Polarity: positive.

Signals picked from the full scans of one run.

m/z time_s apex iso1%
569.540 983 2.8e1 -
718.665 983 2.3e1 -
506.417 983 1.6e1 -
136.023 983 1.5e1 -
622.574 983 7.3e1 -
629.515 983 2.3e1 -
474.772 983 1.5e1 -
604.529 984 7.7e1 -
618.541 984 6.6e1 -
102.132 984 3.0e1 -
520.448 984 2.5e1 -
683.574 984 2.5e1 -
541.505 984 2.4e1 -
362.920 984 1.3e1 -
664.621 984 5.8e1 -
554.522 984 5.2e1 51
674.592 984 4.8e1 57
649.599 984 3.3e1 -
668.568 984 2.2e1 -
485.315 984 2.2e1 -
542.539 984 1.6e1 -
504.419 984 1.4e1 -
144.984 985 7.0e1 -
441.285 985 5.4e1 -
588.497 985 4.3e1 -
526.493 985 3.6e1 -
601.491 985 2.5e1 -
498.474 985 2.4e1 -
103.958 985 2.4e1 -
671.573 985 2.2e1 -
102.092 985 1.8e1 -
620.556 985 7.3e1 -
690.609 985 4.1e1 -
146.981 985 3.3e1 -
661.576 985 3.2e1 -
726.627 985 2.1e1 -
186.148 985 2.1e1 -
685.588 985 1.3e1 -
658.574 986 4.2e1 -
837.512 986 7.9e1 -
619.545 986 3.9e1 -
791.475 986 3.5e1 -
510.477 986 2.9e1 -
715.631 986 1.9e1 -
562.493 987 5.9e1 -
680.642 987 3.4e1 -
644.545 987 3.3e1 -
677.610 987 3.0e1 -
532.446 987 2.3e1 -
541.512 987 2.2e1 -
521.455 987 1.4e1 -
574.494 987 3.5e1 -
597.571 987 3.3e1 -
578.518 988 6.5e1 -
678.630 988 4.3e1 -
602.503 988 4.1e1 -
623.573 988 3.9e1 -
129.991 988 3.7e1 -
626.604 988 3.3e1 -
629.525 988 2.9e1 -
632.559 989 6.0e1 -
542.513 989 2.6e1 -
443.329 989 2.1e1 -
184.982 989 2.0e1 -
515.316 989 1.9e1 -
136.024 989 1.4e1 -
513.475 989 1.4e1 -
564.506 989 6.4e1 53
579.513 989 4.4e1 -
619.536 989 4.2e1 -
526.490 989 3.5e1 -
537.467 989 3.5e1 -
522.457 989 3.4e1 -
229.136 989 2.9e1 -
185.112 989 1.3e1 -
519.433 989 1.3e1 -
540.504 990 4.5e1 -
635.564 990 4.5e1 -
706.657 990 3.3e1 -
702.634 990 2.6e1 -
496.444 990 2.1e1 -
531.434 990 1.4e1 -
505.407 990 1.4e1 -
666.619 990 4.9e1 -
616.525 990 4.7e1 -
536.478 990 4.6e1 -
644.559 990 4.5e1 -
672.575 990 3.3e1 -
399.284 990 3.0e1 -
507.436 990 1.9e1 -
482.434 990 1.8e1 -
592.530 991 7.2e1 -
562.484 991 4.6e1 -
630.534 991 4.6e1 -
535.459 991 2.3e1 -
547.450 991 2.1e1 -
808.483 991 1.4e1 -
582.544 991 5.9e1 -
664.607 991 5.1e1 -
645.545 991 3.4e1 -
653.622 991 2.8e1 -
569.539 991 2.6e1 -
500.493 991 2.0e1 -
541.502 991 2.0e1 -
606.553 992 7.5e1 -
634.573 992 6.6e1 -
660.592 992 4.8e1 -
647.586 992 3.0e1 -
146.984 992 2.9e1 -
215.123 992 2.9e1 -
560.459 992 2.8e1 -
170.098 992 2.2e1 -
689.611 992 2.2e1 -
557.420 992 1.8e1 -
495.433 992 1.6e1 -
528.509 992 1.6e1 -
590.513 992 6.3e1 -
129.988 992 3.3e1 -
639.596 992 2.6e1 -
714.644 992 2.6e1 -
703.638 992 1.8e1 -
727.587 992 1.3e1 -
630.547 993 4.9e1 -
265.951 993 4.7e1 -
593.533 993 4.3e1 -
652.611 993 3.6e1 -
574.487 993 3.6e1 -
617.528 993 3.1e1 -
575.479 993 3.1e1 -
821.468 993 1.6e1 -
554.513 993 5.1e1 -
619.546 993 4.4e1 -
647.570 993 3.8e1 -
614.515 993 3.2e1 -
659.561 993 2.8e1 -
586.486 993 2.8e1 -
537.476 993 2.4e1 -
184.986 993 2.1e1 -
605.522 994 3.7e1 -
643.545 994 2.6e1 -
362.905 994 1.7e1 -
143.957 994 1.6e1 -
226.947 994 6.1e1 -
605.533 994 4.4e1 -
355.262 994 1.9e1 -
541.512 994 1.8e1 -
197.976 994 1.4e1 -
144.981 995 5.6e1 -
674.600 995 4.2e1 -
661.596 995 2.9e1 -
498.473 995 2.1e1 -
304.959 995 2.0e1 -
494.432 995 1.5e1 -
576.509 995 4.7e1 -
649.573 995 3.6e1 -
704.622 995 3.3e1 -
627.495 995 2.3e1 -
508.457 995 2.2e1 -
617.411 996 6.2e1 -
618.553 996 5.7e1 -
660.579 996 4.8e1 -
721.497 996 3.1e1 -
589.492 996 2.9e1 -
401.912 996 2.0e1 -
149.026 996 1.4e1 -
139.993 996 1.4e1 -
619.537 996 4.5e1 -
496.435 996 2.4e1 -
561.467 996 2.3e1 -
664.597 997 5.6e1 -
588.496 997 4.7e1 -
591.516 997 4.1e1 -
427.271 997 2.2e1 -
572.465 997 2.1e1 -
112.092 997 2.1e1 -
676.610 997 4.8e1 -
638.603 997 4.7e1 -
560.469 997 3.3e1 -
215.122 997 3.2e1 -
512.489 997 3.0e1 -
601.494 997 3.0e1 -
146.984 997 2.9e1 -
615.505 997 2.6e1 -
640.642 997 2.0e1 -
715.595 997 1.5e1 -
527.498 997 1.3e1 -
636.585 998 6.5e1 -
596.563 998 5.6e1 -
666.627 998 4.4e1 -
441.277 998 4.4e1 -
536.476 998 4.3e1 -
637.578 998 3.9e1 -
549.474 998 2.8e1 -
670.560 998 2.8e1 -
718.629 998 2.7e1 -
643.532 998 2.6e1 -
514.503 998 1.3e1 -
635.575 999 4.2e1 -
553.491 999 3.3e1 -
732.652 999 2.7e1 -
103.961 999 2.4e1 -
671.574 999 2.1e1 -
506.429 999 1.9e1 -
102.127 999 1.6e1 -
590.503 1000 5.5e1 -
633.553 1000 4.9e1 -
578.519 1000 6.9e1 -
552.502 1000 5.8e1 -
630.545 1000 4.3e1 -
603.513 1000 4.3e1 -
688.607 1000 3.8e1 -
582.550 1001 5.8e1 -
485.344 1001 5.1e1 -
182.188 1001 2.9e1 -
546.462 1001 2.9e1 -
624.162 1001 2.6e1 -
684.578 1001 2.3e1 -
673.557 1001 2.1e1 -
613.132 1001 2.0e1 -
573.477 1001 1.9e1 -
568.537 1001 6.1e1 40
648.586 1001 5.4e1 -
597.554 1001 2.8e1 -
687.594 1001 2.2e1 -
436.311 1002 6.6e1 -
471.302 1002 2.0e1 -
124.087 1002 1.3e1 -
144.984 1002 5.3e1 -
612.146 1002 4.5e1 -
112.088 1002 1.5e1 -
167.032 1003 4.4e1 -
665.606 1003 2.6e1 -
637.597 1003 2.6e1 -
601.504 1003 2.4e1 -
443.300 1003 2.3e1 -
521.451 1003 1.8e1 -
531.338 1003 1.6e1 -
570.533 1003 3.0e1 -
534.452 1003 2.8e1 -
617.087 1003 2.0e1 -
611.471 1003 1.9e1 -
513.484 1003 1.3e1 -
611.139 1004 6.4e1 -
783.505 1004 5.3e1 -
609.553 1004 3.2e1 -
689.614 1004 2.7e1 -
520.445 1004 2.6e1 -
625.150 1004 2.6e1 -
784.490 1004 2.3e1 -
355.261 1004 2.2e1 -
401.909 1004 1.4e1 -
590.518 1004 5.8e1 -
664.608 1004 5.6e1 -
593.536 1004 5.3e1 -
661.591 1004 2.6e1 -
626.151 1004 2.0e1 -
681.657 1004 1.3e1 -
591.514 1005 4.4e1 -
611.582 1005 2.5e1 -
498.466 1005 2.1e1 -
638.593 1005 5.9e1 -
550.497 1005 4.6e1 -
619.550 1005 3.9e1 -
614.503 1005 3.7e1 -
522.468 1005 3.6e1 -
641.538 1005 3.3e1 -
638.144 1005 3.1e1 -
700.621 1005 2.9e1 -
651.597 1005 2.9e1 -
696.595 1005 2.6e1 -
571.466 1005 1.4e1 -
574.481 1006 4.3e1 -
579.505 1006 4.0e1 -
657.566 1006 2.9e1 -
415.252 1006 2.8e1 -
613.131 1006 2.5e1 -
494.425 1006 2.4e1 -
549.472 1006 2.3e1 -
585.485 1006 2.2e1 -
186.148 1006 1.3e1 -
554.527 1006 5.1e1 -
616.527 1006 4.9e1 -
526.497 1006 3.4e1 -
732.650 1006 2.3e1 -
685.576 1006 1.5e1 -
676.598 1007 4.9e1 -
588.497 1007 4.2e1 -
675.592 1007 3.6e1 -
716.633 1007 3.6e1 -
693.616 1007 3.2e1 -
620.566 1007 6.8e1 -
593.526 1007 5.5e1 -
636.591 1007 5.3e1 -
674.591 1007 4.7e1 -
659.557 1007 3.1e1 -
704.616 1007 3.0e1 -
742.641 1007 1.9e1 -
662.596 1008 6.4e1 -
565.492 1008 4.1e1 -
581.528 1008 3.6e1 -
670.567 1008 3.2e1 -
441.268 1008 3.1e1 -
691.633 1008 2.2e1 -
508.448 1008 2.0e1 -
568.532 1008 6.6e1 -
621.560 1008 4.6e1 -
548.467 1008 4.1e1 -
605.524 1008 4.0e1 -
575.488 1008 3.3e1 -
523.456 1008 2.2e1 -
518.422 1008 2.0e1 -
545.427 1008 1.8e1 -
102.096 1008 1.4e1 -
265.951 1009 6.9e1 -
662.606 1009 5.7e1 -
619.537 1009 5.4e1 -
629.519 1009 4.1e1 -
129.991 1009 4.0e1 -
524.471 1009 3.9e1 -
601.497 1009 2.8e1 -
540.502 1009 4.3e1 -
668.557 1009 3.8e1 -
673.602 1009 2.1e1 -
527.502 1009 1.9e1 -
606.540 1010 7.3e1 -
564.506 1010 6.4e1 -
622.573 1010 6.1e1 -
649.571 1010 3.3e1 -
215.115 1010 3.0e1 -
684.584 1010 2.8e1 -
362.909 1010 2.3e1 -
186.148 1010 2.0e1 -
640.499 1010 1.6e1 -
652.613 1010 5.6e1 -
672.583 1011 4.1e1 -
642.529 1011 3.7e1 -
355.261 1011 2.7e1 -
533.441 1011 2.2e1 -
149.030 1011 1.7e1 -
560.465 1011 3.8e1 -
765.443 1011 2.9e1 -
728.635 1011 2.2e1 -
586.478 1011 2.0e1 -
740.643 1011 1.9e1 -
111.024 1011 1.4e1 -
597.553 1012 2.9e1 -
821.475 1012 2.7e1 -
685.580 1012 2.0e1 -
359.210 1012 1.3e1 -
566.515 1012 7.0e1 -
615.490 1012 3.7e1 -
591.520 1012 3.6e1 -
229.139 1012 2.7e1 -
182.188 1012 2.7e1 -
419.285 1012 1.8e1 -
636.587 1013 6.9e1 -
630.539 1013 5.2e1 -
692.632 1013 5.1e1 -
602.508 1013 5.0e1 -
427.256 1013 4.6e1 -
623.552 1013 3.7e1 -
565.504 1013 3.5e1 -
563.498 1013 3.0e1 -
496.448 1013 2.7e1 -
623.564 1013 4.7e1 -
608.561 1014 7.7e1 -
582.551 1014 6.9e1 -
552.507 1014 6.8e1 -
215.124 1014 3.1e1 -
629.538 1014 2.5e1 -
669.559 1014 2.4e1 -
691.640 1014 2.1e1 -
620.555 1014 7.1e1 63
633.555 1014 4.4e1 -
690.618 1014 3.9e1 -
670.567 1014 3.3e1 -
520.437 1014 2.8e1 -
546.456 1014 2.8e1 -
803.484 1014 1.7e1 -
391.267 1015 4.6e1 -
588.486 1015 4.5e1 -
522.459 1015 3.7e1 -
729.585 1015 1.7e1 -
604.529 1015 6.8e1 -
538.493 1015 5.3e1 -
602.515 1015 4.7e1 -
599.464 1015 2.9e1 -
584.569 1015 2.8e1 -
511.475 1015 2.1e1 -
514.487 1015 1.9e1 -
592.534 1016 7.4e1 -
537.122 1016 5.8e1 56
603.507 1016 4.4e1 -
651.596 1016 3.9e1 -
229.133 1016 3.4e1 -
589.501 1016 3.3e1 -
469.895 1016 2.5e1 -
663.404 1016 1.4e1 -
265.955 1016 6.7e1 -
596.563 1016 5.8e1 -
